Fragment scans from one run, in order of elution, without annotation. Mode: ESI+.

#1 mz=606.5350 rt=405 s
121.1000[3]
149.1310[2]
237.2202[3]
243.2110[4]
261.2196[19]
309.2433[10]
311.2580[93]
317.2476[4]
335.2590[93]
337.2727[13]
497.4335[3]
571.4728[100]
589.4817[91]

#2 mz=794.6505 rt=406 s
184.0728[14]
185.0740[2]
611.5035[7]
653.5440[7]
735.5005[9]
735.5714[6]
736.5975[100]
794.6405[80]

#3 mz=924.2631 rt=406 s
121.0679[2]
207.0283[3]
223.0625[3]
267.0027[3]
281.0507[7]
297.0851[2]
341.0151[12]
355.0695[30]
371.1036[21]
415.0364[2]
429.0888[20]
445.1170[19]
503.0911[3]
503.1181[2]
519.1341[3]
577.1201[1]
651.1524[2]
784.5826[2]
809.7328[4]
827.7351[1]
827.7587[4]
827.7891[1]
844.7416[2]
889.2386[10]
889.2660[5]
907.6885[5]
907.7338[1]
924.2679[100]

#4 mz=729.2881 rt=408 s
184.0728[100]
236.2365[12]
237.2404[7]
530.5306[4]
531.5316[7]
548.5411[8]
549.5442[26]
567.5570[6]
588.5403[5]
708.0383[4]
710.5911[3]
711.5933[81]

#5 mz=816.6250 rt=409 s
184.0728[11]
631.5645[13]
756.4847[4]
758.5697[100]
816.6144[45]

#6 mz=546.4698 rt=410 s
97.0280[6]
115.0393[29]
175.0594[100]
529.3889[3]
529.4633[2]
546.4720[97]

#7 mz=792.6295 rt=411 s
184.0729[16]
578.5208[2]
606.5552[3]
607.5604[32]
651.5387[19]
734.5684[100]

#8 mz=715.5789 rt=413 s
262.2529[7]
336.3278[2]
556.5461[34]
574.5569[100]
654.5240[5]
697.5624[15]
715.5744[91]

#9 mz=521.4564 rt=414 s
196.2051[9]
197.2095[6]
208.2055[100]
209.2084[74]
226.2158[12]
227.2205[9]
237.2203[2]
312.3307[2]
491.5006[8]
503.5049[21]

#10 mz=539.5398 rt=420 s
196.2065[3]
197.2107[2]
208.2061[34]
209.2097[25]
226.2177[5]
227.2200[3]
491.5005[3]
503.5028[10]
521.5132[100]

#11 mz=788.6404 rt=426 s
124.9993[5]
184.0723[100]
185.0753[50]
186.0771[23]
603.5339[7]
786.0939[11]

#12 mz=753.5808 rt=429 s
573.5450[3]
611.5366[10]
612.5426[100]

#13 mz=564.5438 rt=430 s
208.2050[4]
217.1916[5]
234.2196[35]
235.2045[2]
236.2371[4]
252.2322[3]
262.2535[4]
312.3249[8]
528.5122[25]
546.5197[100]
547.4656[5]
564.5359[49]

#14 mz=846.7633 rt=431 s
184.0724[9]
185.0760[2]
547.4704[20]
549.4852[5]
573.4872[7]
575.5009[50]
787.6063[11]
788.6085[100]
846.7538[100]

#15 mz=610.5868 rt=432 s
59.0629[12]
311.2588[11]
312.2621[17]
313.2653[11]
337.2740[9]
338.2779[19]
339.2821[15]
340.2951[2]
534.5256[2]
573.4890[3]
574.4917[3]
575.4970[100]
593.5044[25]
610.5790[86]

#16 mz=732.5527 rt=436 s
184.0730[26]
185.0757[2]
591.5359[77]
732.5610[100]

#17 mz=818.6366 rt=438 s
184.0732[10]
547.4688[23]
575.5161[2]
633.5826[14]
760.5854[100]
818.6360[15]

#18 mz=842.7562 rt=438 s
121.0642[39]
184.0712[6]
546.5105[4]
546.5305[4]
547.4626[2]
564.5297[3]
651.6566[4]
657.5785[3]
669.6589[29]
687.6460[5]
687.6750[5]
771.7059[6]
771.7535[3]
782.4926[4]
784.5799[67]
789.7180[17]
789.7461[7]
807.7180[14]
825.7360[100]
842.7508[80]

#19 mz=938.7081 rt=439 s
137.0626[10]
563.5562[3]
587.5161[2]
597.6226[7]
604.5412[2]
619.5362[7]
620.5278[12]
661.6118[100]
665.4922[2]
669.6479[20]
687.6436[8]
704.5549[4]
739.4667[52]
787.7109[10]
823.6916[7]
824.7221[10]
825.7443[7]
841.6919[4]
841.7361[33]
858.7601[63]
903.6977[3]
903.7441[19]
921.6079[4]
921.6406[15]
921.6951[58]
921.7750[4]

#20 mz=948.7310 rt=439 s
121.0643[13]
391.2860[2]
477.4820[1]
478.4865[2]
677.6663[2]
695.6735[14]
713.6646[2]
713.6990[6]
774.5884[4]
774.6298[4]
797.7272[1]
815.7299[12]
833.7023[2]
833.7311[6]
833.7770[1]
851.7455[59]
868.7776[47]
895.6647[2]
931.7292[8]
948.7320[100]

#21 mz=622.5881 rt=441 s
59.0619[11]
323.2187[3]
325.2755[5]
337.2741[5]
351.2477[2]
351.2778[1]
379.2788[1]
381.3095[2]
528.5107[2]
545.4686[1]
546.5109[2]
546.5398[3]
587.4651[1]
587.5032[10]
604.4322[1]
605.4481[1]
605.4808[2]
605.5087[8]
605.5692[1]
620.6418[2]
622.5876[100]

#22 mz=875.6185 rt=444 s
575.5024[7]
576.5062[11]
577.5110[1]
578.5187[1]
601.5275[1]
602.5234[2]
603.5295[3]
604.5410[6]
788.5939[1]
815.5427[1]
840.6866[1]
858.7863[1]
875.6165[100]

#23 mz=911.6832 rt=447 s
137.0595[22]
643.6318[7]
643.6576[3]
661.6251[2]
761.6702[3]
779.6984[20]
797.7028[100]
814.7308[65]
876.7474[2]
877.6523[4]
894.6882[69]

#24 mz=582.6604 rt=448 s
237.2215[3]
311.2580[86]
313.2680[2]
326.3169[2]
339.2895[10]
519.4632[2]
534.5229[6]
546.5252[6]
546.5598[4]
547.4725[100]
549.4959[4]
564.5352[18]
564.5820[7]
565.4525[3]
565.4835[8]

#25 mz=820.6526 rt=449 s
184.0730[10]
547.4698[2]
549.4868[4]
762.6012[100]
820.6513[31]

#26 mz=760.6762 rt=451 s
124.9995[5]
184.0725[100]
185.0754[23]
601.5744[4]
742.6260[9]
758.2126[3]

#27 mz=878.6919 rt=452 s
121.0645[25]
575.5047[2]
578.5218[2]
579.5363[5]
589.4907[3]
604.5485[2]
643.6382[10]
698.6204[2]
716.6371[6]
763.6963[15]
781.7102[100]
798.7328[45]
798.7905[3]
861.6451[6]
861.6792[7]
861.7538[3]
878.6907[97]

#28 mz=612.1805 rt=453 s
311.2586[42]
312.2621[57]
313.2657[24]
339.2898[40]
340.2934[63]
341.2964[28]
575.5031[4]
576.5069[66]
577.5101[100]
594.5175[8]
595.5206[14]
612.1829[7]

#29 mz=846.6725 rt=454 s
184.0730[13]
547.4727[4]
575.5001[9]
788.6178[100]
846.6767[48]

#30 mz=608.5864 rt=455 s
206.1907[9]
208.2034[11]
282.2791[3]
310.3042[3]
311.2547[18]
313.2688[3]
327.0814[7]
328.0753[3]
337.2726[22]
339.2855[7]
383.1223[4]
383.1420[10]
384.1400[5]
439.1990[11]
440.2052[26]
495.2596[22]
496.2678[100]
530.5359[12]
551.3313[6]
552.3301[79]
560.5538[3]
572.5440[25]
573.4846[29]
575.4905[4]
590.5478[44]
590.6008[5]
591.4988[7]
591.5649[5]

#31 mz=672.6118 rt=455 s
236.2370[2]
254.2462[6]
272.2635[1]
282.2798[2]
336.3262[2]
606.5936[1]
607.3967[1]
618.5770[3]
618.6003[1]
636.5917[12]
654.5961[44]
672.6157[100]

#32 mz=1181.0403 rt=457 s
588.5326[100]
615.4916[44]
788.6116[4]
1181.0353[74]

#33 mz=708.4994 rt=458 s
383.1375[1]
409.2940[2]
437.3283[3]
439.2062[3]
495.2666[12]
549.4994[2]
551.3278[13]
567.5806[1]
575.5107[3]
607.3939[17]
663.4521[41]
673.5687[1]
706.2612[1]
708.5079[100]

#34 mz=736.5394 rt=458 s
74.0974[10]
184.0719[4]
437.3285[6]
465.3589[100]
491.3756[3]
493.3904[12]
547.4693[49]
575.4948[5]
595.5594[9]
663.4573[8]
701.5801[3]
719.5825[2]

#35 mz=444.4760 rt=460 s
71.0873[1]
121.0996[2]
135.1270[1]
139.1075[3]
185.1117[7]
185.1219[9]
315.2448[1]
322.2220[1]
409.3270[3]
427.3766[19]
444.4773[100]

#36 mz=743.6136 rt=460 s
234.2205[19]
262.2500[2]
392.3820[2]
584.5764[71]
602.5167[16]
602.5834[44]
642.5235[2]
682.5570[2]
685.4294[1]
685.4507[2]
708.5740[1]
725.5927[44]
743.6048[100]

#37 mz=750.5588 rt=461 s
88.1126[14]
488.4292[4]
609.5638[3]
663.4572[1]
748.1746[1]
750.5576[100]

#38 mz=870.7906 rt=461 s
121.0647[22]
697.6807[22]
715.6978[7]
799.7257[5]
817.7449[17]
835.7470[8]
853.7641[100]
870.7888[84]

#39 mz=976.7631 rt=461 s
121.0643[27]
705.6993[3]
723.7061[38]
741.7078[13]
741.7322[3]
788.6282[2]
825.7604[13]
843.7623[27]
861.7604[13]
879.7801[100]
896.8102[72]
959.5438[3]
959.6046[3]
959.7219[4]
959.7560[5]
976.7612[94]

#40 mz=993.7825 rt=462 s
121.0645[12]
603.5012[2]
663.4339[3]
664.4545[3]
705.6910[2]
723.6989[15]
741.7049[7]
825.7443[3]
843.7589[22]
861.7567[3]
861.7847[5]
879.7865[91]
896.8101[83]
913.7961[2]
923.7107[4]
959.7183[2]
976.7662[100]
993.7922[41]

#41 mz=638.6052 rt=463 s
337.2737[15]
338.2772[28]
339.2841[34]
340.2925[30]
341.2957[21]
601.5220[2]
602.5249[4]
603.5255[100]
621.5349[28]

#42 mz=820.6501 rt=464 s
184.0729[10]
547.4711[14]
549.4869[18]
762.5989[100]
820.6561[81]

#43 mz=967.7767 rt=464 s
121.0646[13]
697.6864[17]
715.6985[9]
799.7320[2]
817.7447[12]
834.7615[2]
835.7289[4]
835.7571[5]
853.7563[100]
870.7887[75]
933.7227[3]
950.7477[86]
967.7649[41]

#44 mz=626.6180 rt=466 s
59.0619[13]
309.2397[1]
313.2676[2]
325.2680[2]
326.2746[1]
326.2849[2]
327.2833[2]
328.2939[7]
329.2977[3]
337.2758[3]
338.2751[3]
338.2903[1]
339.2844[3]
340.2930[3]
341.2828[1]
341.2993[1]
353.2713[3]
355.2877[2]
369.3485[1]
381.3055[1]
545.4689[1]
550.5563[2]
577.5257[2]
591.5245[25]
609.5079[7]
609.5364[2]
624.6114[2]
626.6187[100]

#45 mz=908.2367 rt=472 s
121.0655[8]
122.0680[2]
266.9979[3]
281.0506[4]
341.0186[6]
355.0682[21]
371.0979[17]
429.0901[10]
429.1173[2]
445.1202[13]
519.1259[5]
605.5243[2]
630.5196[5]
671.6823[2]
783.3108[3]
792.7365[2]
793.7255[2]
809.7386[5]
810.7249[5]
810.7531[9]
811.7561[21]
813.3608[3]
827.7455[2]
827.7747[7]
828.7649[3]
828.7944[4]
891.7162[3]
908.2429[100]

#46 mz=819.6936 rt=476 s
184.0697[2]
519.4279[2]
547.4741[5]
548.4753[10]
576.5076[1]
591.5681[43]
634.5794[4]
732.5838[42]
760.5852[2]
761.5928[10]
784.6302[2]
802.6842[2]
819.6833[100]

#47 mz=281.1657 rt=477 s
93.0315[3]
121.0273[5]
122.0314[4]
123.0320[3]
149.0216[62]
150.0253[79]
151.0268[100]
205.0860[7]
206.0873[11]
207.0893[15]
281.1636[28]

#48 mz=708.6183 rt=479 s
114.0914[8]
156.1950[3]
308.1458[3]
336.1722[3]
336.1901[5]
412.2383[4]
437.3100[4]
452.3517[2]
495.2676[3]
551.3281[4]
565.5423[7]
566.5560[11]
567.5631[100]
613.5833[2]
619.6184[2]
648.4552[19]
648.4870[7]
663.4418[4]
663.4690[8]
673.5819[3]
673.6486[4]
673.6900[2]
691.4977[3]
691.5422[3]
691.5952[4]
691.6111[4]

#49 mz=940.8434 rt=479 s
137.0588[21]
575.5072[3]
577.5140[3]
617.5148[2]
733.7151[2]
751.7335[22]
769.7224[4]
769.7592[8]
787.7573[4]
826.7596[1]
869.7412[1]
869.7795[10]
887.7386[1]
887.7919[19]
905.6863[3]
905.7882[8]
905.8274[3]
923.6847[4]
923.8085[65]
937.7644[2]
940.8314[100]

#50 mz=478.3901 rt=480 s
88.1118[100]
167.9933[3]
443.2518[5]
478.3927[79]

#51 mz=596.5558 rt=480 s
236.2360[13]
237.2395[17]
238.2428[5]
255.2510[2]
265.2712[2]
311.2580[7]
312.2612[4]
313.2728[13]
314.2754[12]
339.2883[9]
340.2908[12]
341.3052[5]
342.3069[6]
547.4735[2]
548.5667[2]
560.5685[9]
561.5218[5]
577.5751[4]
578.5740[100]
579.5375[4]

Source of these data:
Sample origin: Aedes albopictus
Material: eggs
Time: 11 days post-oviposition
Treatment: long day photoperiod (16h light:8h dark), non-diapause
Method: QTOF positive mode
Title: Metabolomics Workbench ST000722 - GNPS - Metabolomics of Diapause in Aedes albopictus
